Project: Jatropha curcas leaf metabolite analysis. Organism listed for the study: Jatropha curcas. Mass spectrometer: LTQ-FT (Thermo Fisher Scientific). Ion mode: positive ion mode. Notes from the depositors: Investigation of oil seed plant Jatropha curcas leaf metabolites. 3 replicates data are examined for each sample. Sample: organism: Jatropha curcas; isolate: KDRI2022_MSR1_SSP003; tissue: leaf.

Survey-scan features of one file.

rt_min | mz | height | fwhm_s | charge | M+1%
25.20 | 635.297 | 2.7e3 | 66 | - | -
25.24 | 437.131 | 7.9e3 | 10 | - | -
25.24 | 309.004 | 6.0e3 | 12 | - | -
25.26 | 595.166 | 6.7e3 | 10 | - | -
25.26 | 617.149 | 5.3e3 | 13 | - | -
25.26 | 589.085 | 4.4e3 | 12 | - | -
25.26 | 818.916 | 3.1e3 | 49 | - | -
25.29 | 249.206 | 8.2e3 | 110 | - | -
25.29 | 305.142 | 5.7e3 | 34 | - | -
25.29 | 272.191 | 5.4e3 | 33 | - | -
25.29 | 405.447 | 4.5e3 | 47 | - | -
25.29 | 821.864 | 3.2e3 | 44 | - | -
25.29 | 822.395 | 2.9e3 | 19 | - | -
25.29 | 1124.730 | 2.8e3 | 33 | - | -
25.32 | 465.103 | 4.7e3 | 6 | - | -
25.37 | 271.189 | 1.3e4 | 13 | - | -
25.37 | 382.029 | 5.1e3 | 13 | - | -
25.42 | 540.947 | 1.0e4 | 44 | - | -
25.42 | 631.263 | 6.1e3 | 50 | - | -
25.42 | 405.459 | 4.8e3 | 24 | - | -
25.42 | 816.970 | 4.7e3 | 14 | - | -
25.45 | 304.634 | 9.5e3 | 42 | - | -
25.45 | 610.212 | 8.2e3 | 41 | - | -
25.45 | 305.143 | 6.4e3 | 7 | - | -
25.45 | 1120.730 | 5.8e3 | 58 | - | -
25.45 | 266.233 | 5.6e3 | 19 | - | -
25.45 | 311.001 | 5.5e3 | 12 | - | -
25.45 | 382.029 | 5.1e3 | 16 | - | -
25.45 | 609.305 | 4.1e3 | 5 | - | -
25.45 | 811.877 | 3.6e3 | 88 | - | -
25.45 | 376.022 | 2.7e3 | 12 | - | -
25.48 | 271.188 | 1.4e4 | 7 | - | -
25.48 | 811.904 | 5.3e3 | 17 | - | -
25.48 | 298.189 | 3.1e3 | 36 | - | -
25.52 | 208.039 | 7.9e3 | 44 | - | -
25.55 | 539.544 | 3.6e3 | 12 | - | -
25.55 | 269.809 | 3.2e3 | 19 | - | -
25.60 | 351.079 | 8.4e3 | 11 | - | -
25.63 | 603.108 | 1.2e4 | 13 | - | -
25.63 | 290.569 | 6.8e3 | 11 | - | -
25.63 | 309.004 | 6.2e3 | 19 | - | -
25.63 | 625.114 | 5.4e3 | 13 | - | -
25.63 | 301.566 | 4.5e3 | 8 | - | -
25.63 | 229.141 | 4.4e3 | 17 | - | -
25.63 | 301.560 | 4.3e3 | 10 | - | -
25.63 | 312.998 | 3.2e3 | 41 | - | -
25.66 | 379.038 | 1.9e4 | 7 | - | -
25.66 | 665.103 | 1.3e4 | 13 | - | -
25.66 | 290.575 | 1.2e4 | 11 | - | -
25.66 | 235.183 | 1.1e4 | 13 | - | -
25.66 | 603.123 | 8.7e3 | 13 | - | -
25.66 | 415.449 | 4.9e3 | 15 | - | -
25.66 | 290.578 | 3.5e3 | 11 | - | -
25.66 | 539.592 | 3.2e3 | 14 | - | -
25.68 | 540.613 | 1.2e4 | 82 | - | -
25.68 | 311.001 | 6.1e3 | 16 | - | -
25.71 | 469.354 | 2.1e4 | 55 | 1 | 29
25.71 | 1125.602 | 4.3e3 | 24 | - | -
25.74 | 389.217 | 9.3e3 | 6 | - | -
25.74 | 405.459 | 5.1e3 | 27 | - | -
25.74 | 562.342 | 3.6e3 | 96 | - | -
25.74 | 612.290 | 3.3e3 | 48 | - | -
25.76 | 570.326 | 8.0e3 | 39 | - | -
25.76 | 821.361 | 3.3e3 | 130 | - | -
25.79 | 411.199 | 1.9e4 | 9 | 1 | 15
25.79 | 406.244 | 6.0e3 | 9 | - | -
25.79 | 405.208 | 5.6e3 | 13 | - | -
25.79 | 843.456 | 4.4e3 | 16 | - | -
25.79 | 608.275 | 4.1e3 | 25 | - | -
25.79 | 492.339 | 2.7e3 | 8 | - | -
25.82 | 236.181 | 6.0e3 | 59 | - | -
25.82 | 305.142 | 5.7e3 | 16 | - | -
25.82 | 608.267 | 4.7e3 | 66 | - | -
25.82 | 411.188 | 4.6e3 | 9 | - | -
25.84 | 788.312 | 1.2e4 | 11 | - | -
25.84 | 540.947 | 8.4e3 | 33 | - | -
25.87 | 1125.653 | 3.6e3 | 42 | - | -
25.89 | 379.039 | 2.0e4 | 8 | 1 | 14
25.89 | 811.403 | 1.6e4 | 86 | 1 | 24
25.89 | 304.641 | 1.1e4 | 38 | - | -
25.89 | 377.032 | 8.7e3 | 130 | - | -
25.89 | 405.196 | 6.4e3 | 19 | 2 | 40
25.89 | 305.136 | 6.3e3 | 16 | - | -
25.89 | 405.208 | 6.3e3 | 19 | - | -
25.89 | 266.233 | 5.4e3 | 14 | - | -
25.89 | 415.198 | 5.3e3 | 16 | - | -
25.89 | 813.996 | 3.4e3 | 35 | - | -
25.89 | 269.809 | 3.3e3 | 36 | - | -
25.92 | 271.189 | 1.6e4 | 11 | - | -
25.92 | 309.004 | 7.6e3 | 20 | - | -
25.92 | 475.179 | 4.6e3 | 9 | - | -
25.92 | 812.977 | 3.5e3 | 14 | - | -
25.92 | 822.395 | 3.3e3 | 19 | - | -
25.94 | 553.255 | 3.5e3 | 11 | 3 | 72
25.94 | 611.263 | 3.0e3 | 87 | - | -
25.97 | 619.164 | 3.9e3 | 14 | - | -
25.97 | 597.181 | 3.6e3 | 14 | - | -
25.97 | 611.278 | 3.4e3 | 20 | - | -
26.00 | 298.189 | 3.1e3 | 27 | - | -
26.02 | 587.137 | 8.3e3 | 14 | 1 | 38
26.02 | 305.142 | 6.7e3 | 75 | - | -
26.02 | 492.339 | 2.9e3 | 45 | - | -
26.02 | 818.939 | 2.7e3 | 50 | - | -
26.02 | 817.974 | 2.7e3 | 46 | - | -
26.05 | 379.039 | 2.2e4 | 11 | - | -
26.05 | 816.986 | 2.2e4 | 55 | 1 | 30
26.05 | 271.189 | 1.6e4 | 8 | - | -
26.05 | 565.156 | 1.5e4 | 14 | 1 | 35
26.05 | 409.111 | 7.2e3 | 8 | - | -
26.05 | 553.931 | 5.3e3 | 40 | - | -
26.05 | 816.942 | 5.0e3 | 44 | - | -
26.05 | 405.196 | 4.9e3 | 11 | - | -
26.05 | 266.233 | 4.1e3 | 11 | - | -
26.05 | 404.156 | 3.6e3 | 9 | - | -
26.05 | 415.448 | 3.1e3 | 27 | - | -
26.08 | 208.039 | 7.9e3 | 21 | - | -
26.08 | 818.968 | 3.2e3 | 38 | - | -
26.08 | 1101.616 | 2.9e3 | 12 | - | -
26.10 | 382.029 | 5.6e3 | 41 | - | -
26.10 | 611.215 | 3.2e3 | 28 | - | -
26.13 | 304.641 | 9.9e3 | 25 | - | -
26.13 | 539.547 | 4.6e3 | 39 | - | -
26.13 | 359.748 | 4.1e3 | 25 | - | -
26.13 | 820.980 | 3.8e3 | 46 | - | -
26.13 | 539.639 | 3.7e3 | 9 | - | -
26.15 | 539.596 | 4.2e3 | 16 | - | -
26.18 | 539.626 | 3.7e3 | 14 | - | -
26.21 | 236.184 | 1.6e4 | 32 | - | -
26.21 | 389.217 | 3.9e3 | 6 | - | -
26.26 | 788.271 | 6.5e3 | 14 | - | -
26.26 | 405.206 | 5.0e3 | 24 | - | -
26.26 | 810.295 | 3.9e3 | 14 | - | -
26.26 | 635.297 | 3.2e3 | 11 | - | -
26.26 | 415.198 | 2.9e3 | 22 | - | -
26.29 | 821.893 | 3.8e3 | 32 | - | -
26.29 | 296.971 | 3.1e3 | 90 | - | -
26.29 | 788.336 | 3.0e3 | 13 | - | -
26.31 | 788.299 | 7.4e3 | 16 | 1 | 71
26.31 | 814.973 | 4.3e3 | 44 | - | -
26.34 | 379.039 | 2.2e4 | 16 | - | -
26.34 | 311.995 | 1.6e4 | 38 | 1 | 22
26.34 | 470.357 | 7.7e3 | 45 | - | -
26.34 | 405.208 | 5.7e3 | 13 | - | -
26.34 | 405.196 | 5.5e3 | 31 | 2 | 52
26.34 | 311.001 | 5.0e3 | 27 | - | -
26.34 | 415.449 | 4.6e3 | 18 | - | -
26.34 | 579.270 | 4.5e3 | 22 | - | -
26.34 | 609.305 | 3.4e3 | 19 | - | -
26.34 | 391.284 | 3.1e3 | 21 | - | -
26.34 | 818.915 | 3.1e3 | 19 | - | -
26.34 | 304.631 | 2.7e3 | 77 | - | -
26.39 | 271.189 | 1.3e4 | 10 | - | -
26.39 | 739.239 | 2.8e3 | 23 | - | -
26.39 | 257.163 | 2.7e3 | 10 | - | -
26.45 | 379.039 | 1.9e4 | 8 | - | -
26.45 | 304.634 | 7.8e3 | 27 | - | -
26.45 | 541.282 | 5.3e3 | 29 | - | -
26.45 | 382.029 | 5.2e3 | 21 | - | -
26.45 | 597.181 | 4.7e3 | 13 | - | -
26.45 | 619.164 | 4.0e3 | 23 | - | -
26.47 | 405.447 | 5.2e3 | 10 | - | -
26.47 | 811.902 | 4.2e3 | 32 | - | -
26.50 | 359.733 | 3.3e3 | 11 | - | -
26.52 | 452.126 | 9.9e3 | 5 | - | -
26.52 | 286.064 | 4.5e3 | 17 | - | -
26.52 | 249.202 | 3.3e3 | 14 | - | -
26.55 | 304.641 | 1.0e4 | 23 | - | -
26.55 | 309.004 | 7.1e3 | 42 | - | -
26.55 | 223.381 | 2.8e3 | 19 | - | -
26.55 | 296.971 | 2.8e3 | 27 | - | -
26.58 | 311.001 | 5.5e3 | 10 | - | -
26.61 | 225.562 | 8.4e3 | 11 | - | -
26.61 | 225.558 | 6.2e3 | 8 | - | -
26.61 | 266.233 | 4.5e3 | 16 | - | -
26.63 | 473.100 | 7.9e3 | 12 | - | -
26.63 | 727.209 | 4.9e3 | 9 | - | -
26.63 | 286.567 | 4.3e3 | 12 | - | -
26.63 | 1035.474 | 3.7e3 | 16 | - | -
26.66 | 535.076 | 1.2e4 | 12 | - | -
26.66 | 465.103 | 6.3e3 | 9 | - | -
26.66 | 619.029 | 4.4e3 | 14 | - | -
26.69 | 565.156 | 2.0e4 | 11 | 1 | 22
26.69 | 530.098 | 1.9e4 | 20 | 1 | 22
26.69 | 923.223 | 1.2e4 | 16 | 1 | 41
26.69 | 587.137 | 1.1e4 | 9 | - | -
26.69 | 473.090 | 1.0e4 | 21 | - | -
26.69 | 286.060 | 4.6e3 | 21 | - | -
26.69 | 405.447 | 4.0e3 | 11 | - | -
26.69 | 530.078 | 3.0e3 | 21 | - | -
26.72 | 379.039 | 2.1e4 | 23 | 1 | 18
26.72 | 563.075 | 8.5e3 | 15 | - | -
26.72 | 557.058 | 7.8e3 | 15 | 1 | 23
26.72 | 225.562 | 7.8e3 | 21 | - | -
26.72 | 225.559 | 7.2e3 | 11 | - | -
26.72 | 939.188 | 6.5e3 | 14 | 1 | 48
26.72 | 1059.399 | 6.2e3 | 21 | - | -
26.72 | 1035.976 | 4.5e3 | 23 | - | -
26.72 | 433.100 | 4.4e3 | 21 | - | -
26.72 | 626.280 | 3.3e3 | 30 | - | -
26.76 | 286.066 | 1.6e4 | 16 | 2 | 35
26.76 | 311.995 | 1.5e4 | 44 | - | -
26.76 | 495.088 | 9.4e3 | 16 | - | -
26.76 | 470.097 | 7.8e3 | 21 | 2 | 54
26.76 | 625.046 | 6.3e3 | 20 | - | -
26.76 | 225.563 | 6.2e3 | 13 | - | -
26.76 | 473.114 | 5.1e3 | 16 | - | -
26.76 | 405.459 | 4.4e3 | 14 | - | -
26.76 | 541.093 | 3.8e3 | 24 | - | -
26.76 | 415.449 | 3.3e3 | 13 | - | -
26.79 | 433.113 | 2.2e4 | 7 | 1 | 28
26.79 | 405.208 | 5.8e3 | 27 | 2 | 33
26.79 | 473.100 | 5.7e3 | 10 | - | -
26.79 | 311.001 | 5.6e3 | 15 | - | -
26.79 | 272.191 | 5.4e3 | 13 | - | -
26.79 | 236.554 | 3.1e3 | 9 | - | -
26.79 | 631.063 | 3.1e3 | 11 | - | -
26.82 | 363.079 | 1.0e4 | 10 | - | -
26.82 | 304.641 | 9.3e3 | 32 | - | -
26.82 | 405.196 | 5.2e3 | 19 | - | -
26.82 | 547.111 | 4.8e3 | 9 | - | -
26.82 | 889.197 | 4.8e3 | 17 | - | -
26.82 | 1077.250 | 3.9e3 | 9 | - | -
26.82 | 551.351 | 3.4e3 | 46 | - | -
26.85 | 236.185 | 1.1e4 | 8 | - | -
26.85 | 605.126 | 7.7e3 | 10 | - | -
26.85 | 627.106 | 6.4e3 | 10 | - | -
26.85 | 689.104 | 5.7e3 | 12 | - | -
26.85 | 266.233 | 4.8e3 | 10 | - | -
26.85 | 605.141 | 4.5e3 | 12 | - | -
26.85 | 622.190 | 3.3e3 | 10 | - | -
26.88 | 627.124 | 8.6e3 | 10 | - | -
26.88 | 622.167 | 6.3e3 | 14 | - | -
26.88 | 269.809 | 3.8e3 | 17 | - | -
26.88 | 868.200 | 2.9e3 | 10 | - | -
26.88 | 208.038 | 2.9e3 | 35 | - | -
26.90 | 867.215 | 1.5e4 | 19 | 1 | 51
26.90 | 867.165 | 4.8e3 | 13 | 1 | 25
26.90 | 415.198 | 4.0e3 | 24 | - | -
26.90 | 359.750 | 3.0e3 | 23 | - | -
26.90 | 579.127 | 2.9e3 | 8 | - | -
26.93 | 579.150 | 1.9e4 | 12 | 1 | 27
26.93 | 469.354 | 1.7e4 | 20 | - | -
26.93 | 304.634 | 7.2e3 | 15 | - | -
26.93 | 635.296 | 3.3e3 | 30 | - | -
26.96 | 867.197 | 3.4e3 | 21 | - | -
27.01 | 296.971 | 2.9e3 | 16 | - | -
27.01 | 818.915 | 2.7e3 | 14 | - | -
27.04 | 311.001 | 5.3e3 | 6 | - | -
27.04 | 405.459 | 5.0e3 | 19 | - | -
27.04 | 617.629 | 4.1e3 | 10 | - | -
27.06 | 208.039 | 6.3e3 | 32 | - | -
27.06 | 818.984 | 6.2e3 | 17 | - | -
27.06 | 1155.278 | 4.9e3 | 16 | 1 | 81
27.06 | 818.968 | 3.5e3 | 13 | - | -
27.09 | 415.198 | 4.1e3 | 16 | - | -
27.09 | 631.263 | 3.3e3 | 14 | - | -
27.12 | 814.989 | 1.6e4 | 16 | - | -
27.12 | 816.986 | 1.4e4 | 17 | - | -
27.12 | 266.233 | 4.7e3 | 23 | - | -
27.12 | 641.271 | 3.4e3 | 42 | - | -
27.12 | 820.979 | 3.1e3 | 14 | - | -
27.12 | 814.945 | 2.9e3 | 16 | - | -
27.14 | 304.641 | 9.0e3 | 18 | - | -
27.14 | 236.180 | 5.2e3 | 63 | - | -
27.14 | 812.977 | 3.7e3 | 6 | - | -
27.14 | 819.987 | 3.3e3 | 13 | - | -
27.14 | 469.340 | 3.1e3 | 16 | - | -
27.17 | 305.142 | 5.8e3 | 21 | - | -
27.19 | 309.004 | 7.2e3 | 17 | - | -
27.19 | 363.594 | 4.8e3 | 9 | - | -
27.22 | 304.634 | 6.7e3 | 24 | - | -
27.24 | 343.583 | 2.2e4 | 6 | - | -
27.24 | 293.562 | 2.2e4 | 9 | 2 | 22
27.24 | 271.189 | 1.6e4 | 15 | - | -
27.24 | 312.998 | 3.7e3 | 14 | - | -
27.27 | 405.208 | 5.6e3 | 25 | - | -
27.27 | 293.574 | 5.5e3 | 13 | - | -
27.27 | 208.039 | 5.3e3 | 9 | - | -
27.27 | 665.081 | 5.0e3 | 13 | - | -
27.27 | 229.141 | 4.4e3 | 20 | - | -
27.27 | 547.125 | 4.3e3 | 9 | - | -
27.27 | 584.643 | 3.0e3 | 10 | - | -
27.27 | 595.142 | 2.8e3 | 12 | - | -
27.29 | 271.188 | 2.2e4 | 41 | - | -
27.29 | 547.145 | 2.1e4 | 12 | 1 | 25
27.29 | 1151.199 | 2.0e4 | 9 | 1 | 75
27.29 | 1129.219 | 1.7e4 | 9 | 1 | 46
27.29 | 293.572 | 1.7e4 | 12 | - | -
27.29 | 1148.276 | 1.5e4 | 6 | 1 | 81
27.29 | 282.583 | 1.4e4 | 10 | 2 | 51
27.29 | 866.689 | 1.3e4 | 7 | 2 | 68
27.29 | 595.166 | 1.2e4 | 15 | - | -
27.29 | 283.074 | 1.2e4 | 10 | - | -
27.29 | 649.080 | 1.1e4 | 13 | 1 | 38
27.29 | 359.751 | 9.6e3 | 13 | - | -
27.29 | 1092.491 | 9.5e3 | 13 | 2 | 126
27.29 | 655.125 | 9.1e3 | 15 | - | -
27.29 | 283.077 | 8.9e3 | 10 | - | -
27.29 | 1151.785 | 8.8e3 | 6 | - | -
27.29 | 1213.257 | 8.8e3 | 10 | - | -
27.29 | 866.153 | 8.7e3 | 7 | 2 | 109
27.29 | 576.140 | 8.0e3 | 9 | - | -
27.29 | 1167.252 | 7.4e3 | 9 | - | -
27.29 | 564.653 | 6.2e3 | 9 | - | -
27.29 | 1173.392 | 5.8e3 | 9 | - | -
27.29 | 427.102 | 5.7e3 | 9 | - | -
27.29 | 539.544 | 5.6e3 | 6 | - | -
27.29 | 539.595 | 5.5e3 | 21 | - | -
27.29 | 539.582 | 5.4e3 | 20 | - | -
27.29 | 311.988 | 5.1e3 | 110 | - | -
27.29 | 294.069 | 3.7e3 | 10 | - | -
27.29 | 1174.333 | 3.6e3 | 9 | - | -
27.29 | 381.027 | 3.5e3 | 13 | - | -
27.32 | 584.106 | 2.1e4 | 10 | 2 | 82
27.32 | 343.073 | 1.7e4 | 13 | 2 | 46
27.32 | 1173.268 | 1.6e4 | 10 | 1 | 62
27.32 | 1152.257 | 1.5e4 | 7 | - | -
27.32 | 343.078 | 1.4e4 | 12 | - | -
27.32 | 584.622 | 1.3e4 | 10 | - | -
27.32 | 363.595 | 1.3e4 | 9 | 2 | 54
27.32 | 529.134 | 1.1e4 | 10 | - | -
27.32 | 1189.233 | 9.0e3 | 9 | - | -
27.32 | 603.103 | 7.1e3 | 9 | - | -
27.32 | 610.123 | 6.5e3 | 16 | - | -
27.32 | 575.643 | 6.1e3 | 7 | - | -
27.32 | 359.746 | 5.9e3 | 16 | - | -
27.34 | 588.152 | 1.1e4 | 16 | - | -
27.34 | 587.158 | 5.6e3 | 13 | - | -
27.36 | 379.039 | 2.2e4 | 29 | - | -
27.36 | 617.148 | 1.1e4 | 12 | - | -
27.36 | 677.107 | 6.6e3 | 16 | - | -
27.36 | 712.117 | 5.5e3 | 8 | - | -
27.36 | 343.085 | 4.6e3 | 13 | - | -
27.36 | 596.170 | 3.6e3 | 8 | - | -
27.39 | 609.120 | 1.9e4 | 15 | - | -
27.39 | 536.228 | 1.7e4 | 9 | - | -
27.39 | 249.206 | 7.9e3 | 6 | - | -
27.39 | 608.275 | 6.4e3 | 17 | - | -
27.39 | 405.196 | 6.2e3 | 15 | - | -
27.39 | 310.001 | 6.1e3 | 9 | - | -
27.39 | 671.091 | 5.9e3 | 16 | - | -
27.39 | 305.136 | 5.6e3 | 41 | - | -
27.39 | 311.001 | 5.6e3 | 29 | - | -
27.39 | 1103.703 | 4.5e3 | 35 | - | -
27.39 | 298.189 | 4.5e3 | 26 | - | -
27.39 | 739.078 | 3.4e3 | 9 | - | -
27.41 | 541.281 | 3.8e3 | 11 | - | -
27.41 | 203.096 | 2.8e3 | 14 | - | -
27.44 | 271.189 | 1.6e4 | 6 | - | -
27.44 | 304.641 | 9.9e3 | 62 | - | -
27.44 | 236.180 | 5.8e3 | 28 | - | -
27.44 | 814.972 | 3.8e3 | 6 | - | -
27.44 | 415.449 | 3.6e3 | 8 | - | -
27.44 | 1101.618 | 2.9e3 | 11 | - | -
27.47 | 236.184 | 1.5e4 | 27 | - | -
27.47 | 381.036 | 1.3e4 | 32 | - | -
27.47 | 551.352 | 4.2e3 | 14 | - | -
27.47 | 641.271 | 3.2e3 | 14 | - | -
27.47 | 611.278 | 3.1e3 | 19 | - | -
27.47 | 611.263 | 3.0e3 | 47 | - | -
27.52 | 249.206 | 7.2e3 | 8 | - | -
27.52 | 208.039 | 6.5e3 | 14 | - | -
27.52 | 266.233 | 5.9e3 | 11 | - | -
27.52 | 1125.654 | 4.0e3 | 43 | - | -
27.54 | 379.039 | 2.2e4 | 13 | - | -
27.54 | 311.995 | 1.7e4 | 20 | - | -
27.54 | 470.357 | 7.6e3 | 33 | - | -
27.54 | 553.930 | 6.0e3 | 20 | - | -
27.54 | 405.459 | 5.7e3 | 29 | - | -
27.54 | 626.279 | 3.8e3 | 14 | - | -
27.57 | 795.335 | 1.6e4 | 6 | - | -
27.57 | 814.973 | 4.4e3 | 30 | - | -
27.57 | 1120.729 | 4.4e3 | 47 | - | -
27.57 | 608.267 | 3.9e3 | 11 | - | -
27.57 | 1123.725 | 3.9e3 | 47 | - | -
27.57 | 492.339 | 3.0e3 | 46 | - | -
27.60 | 235.183 | 9.4e3 | 8 | - | -
27.60 | 816.942 | 4.2e3 | 36 | - | -
27.60 | 814.945 | 4.0e3 | 33 | - | -
27.60 | 272.191 | 3.8e3 | 36 | - | -
27.63 | 816.987 | 1.9e4 | 36 | 1 | 35
27.63 | 594.240 | 5.8e3 | 11 | - | -
27.63 | 565.148 | 4.6e3 | 14 | - | -
27.63 | 820.980 | 3.9e3 | 25 | - | -
27.63 | 818.968 | 3.7e3 | 14 | - | -
27.68 | 379.039 | 1.9e4 | 6 | 1 | 15
27.68 | 304.634 | 8.5e3 | 25 | - | -
27.68 | 249.206 | 7.7e3 | 17 | - | -
27.68 | 815.993 | 6.4e3 | 33 | - | -
27.68 | 405.459 | 6.2e3 | 17 | - | -
27.70 | 812.992 | 8.4e3 | 33 | - | -
27.70 | 382.029 | 5.5e3 | 28 | - | -
27.70 | 411.199 | 4.9e3 | 6 | - | -
27.70 | 1155.276 | 4.1e3 | 22 | 1 | 56
27.73 | 818.984 | 1.0e4 | 36 | - | -
27.73 | 415.449 | 3.7e3 | 14 | - | -
27.73 | 539.588 | 2.7e3 | 21 | - | -
27.76 | 208.039 | 5.5e3 | 17 | - | -
27.76 | 818.414 | 4.1e3 | 47 | - | -
27.76 | 539.598 | 3.6e3 | 19 | - | -
